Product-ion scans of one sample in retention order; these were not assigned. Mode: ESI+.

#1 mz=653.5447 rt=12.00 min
tall (over 30%)	225.0757,264.1237
medium (5 to 30%)	91.8982,95.0889,122.0505,179.0672,189.0537,190.1218,192.1377,207.0636,226.0798,227.1388,227.2054,243.0881,247.1629,263.1136,264.2690,265.1271,280.1230,282.1313,282.2823,337.2069,355.2030,394.2558,650.6466,653.5532
short (up to 5%)	125.0643,219.1131,254.1469,260.1611,268.3142,355.3056,518.4451,536.5813,650.2613,650.5503

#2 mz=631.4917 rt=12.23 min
tall (over 30%)	629.5474,631.4911
medium (5 to 30%)	95.0812,101.0690,105.0403,111.0757,123.1156,147.1158,173.1287,192.1392,209.1365,217.1079,225.0553,235.2019,245.2141,264.2658,279.2696,307.0515,309.0995,319.2197,328.8396,337.2666,349.1349,373.2070,376.2584,441.3233,473.4491,513.4825,525.5467,532.8733,576.4948,583.5779,587.5560,611.5307,616.6064,629.4962

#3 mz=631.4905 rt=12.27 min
tall (over 30%)	313.2717,631.4921
medium (5 to 30%)	101.0670,111.1155,124.0880,126.0845,164.1488,195.1377,233.2276,239.2525,248.1708,257.2555,260.1650,283.2655,304.1881,313.3011,318.1678,319.2233,321.2455,337.2798,347.2174,359.3560,381.1131,398.2917,474.3060,495.5671,503.4468,519.5045,543.5259,576.4974,587.4934,611.5062,617.5574,629.3971,629.5040,629.5450

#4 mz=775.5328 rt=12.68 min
tall (over 30%)	184.0727,775.5344
medium (5 to 30%)	102.0729,121.0666,173.1474,185.0802,190.1362,200.1656,209.0795,211.0877,214.1398,215.1037,233.1279,261.1732,265.2561,279.2337,285.0890,315.2816,337.2726,343.3176,363.1348,402.6962,437.1956,440.1725,441.0278,494.6908,574.5578,595.3160,595.4519,610.5051,617.5240,623.5850,632.5519,637.5562,661.6252,770.6266

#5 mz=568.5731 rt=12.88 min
tall (over 30%)	264.2692
medium (5 to 30%)	89.0581,101.0669,112.0729,133.1034,194.0422,250.2511,256.2646,259.2805,260.1519,265.2708,268.2942,270.2742,282.2735,284.2644,284.2979,285.2875,292.3105,293.2084,299.2743,300.2914,311.2951,348.2883,396.3419,403.3814,423.8111,496.2424,506.5150,506.5598,511.8662,518.5303,521.5901,564.6031,566.5486,566.6056,568.5771

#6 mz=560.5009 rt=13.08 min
tall (over 30%)	560.5020
short (up to 5%)	89.0544,93.0681,101.0710,107.0566,109.1005,111.0673,111.0882,118.0797,133.1012,165.1256,166.1322,168.1123,193.1988,207.0747,260.1842,261.1599,275.2877,301.1413,302.1460,319.2252,357.1286,392.3908,443.3300,473.1291,481.5238,483.4712,501.2458,501.4639,514.4604,521.2683,531.3382,542.4861,557.2125,557.5040,558.4673

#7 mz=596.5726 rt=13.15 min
tall (over 30%)	101.0710,252.2673,264.2712,265.2713,266.2798,282.2773
medium (5 to 30%)	85.0595,96.0850,117.0775,118.1251,124.0837,130.0097,133.0830,138.0568,149.1288,185.2044,243.1735,246.1709,260.1620,277.1446,282.3177,283.2838,283.3139,287.2455,314.2726,371.3740,452.4213,458.3429,515.4881,520.5112,530.4218,533.5394,539.2480,554.5697,581.3669,593.5029

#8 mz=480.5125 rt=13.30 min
tall (over 30%)	480.5139
medium (5 to 30%)	111.1155,141.0626,151.0991,165.1206,170.0147,171.0114,184.0784,186.1822,191.0278,201.1339,205.0574,210.0691,220.0527,223.0856,223.9682,237.1051,238.9206,238.9821,250.8634,254.2847,256.2593,258.0021,282.3160,284.2849,286.3095,298.3126,298.8072,313.1704,331.8384,344.2975,362.8237,379.2025,383.0949,391.2224,407.9822

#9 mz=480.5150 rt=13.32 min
tall (over 30%)	480.5155
medium (5 to 30%)	102.0909,121.8507,132.9857,157.0155,166.0928,169.0494,173.0191,180.9014,183.0062,184.0712,185.0773,199.9911,203.0387,206.0408,207.0235,210.8998,230.2864,242.0465,254.2860,255.1335,257.2685,264.1562,268.7084,272.1702,273.1549,310.9444,313.1566,319.9469,320.8080,321.8841,339.1935,352.3966,393.3881,443.3096,478.3411

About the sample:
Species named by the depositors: Pseudomonas aeruginosa group
Mass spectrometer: maXis
Study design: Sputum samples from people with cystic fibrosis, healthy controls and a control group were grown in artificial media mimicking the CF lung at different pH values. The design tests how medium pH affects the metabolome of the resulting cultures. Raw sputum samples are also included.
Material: sputum culture in artificial CF medium
Health: cystic fibrosis
Setting: pH 6.5
Project: WinCF pH Experiments
Accession: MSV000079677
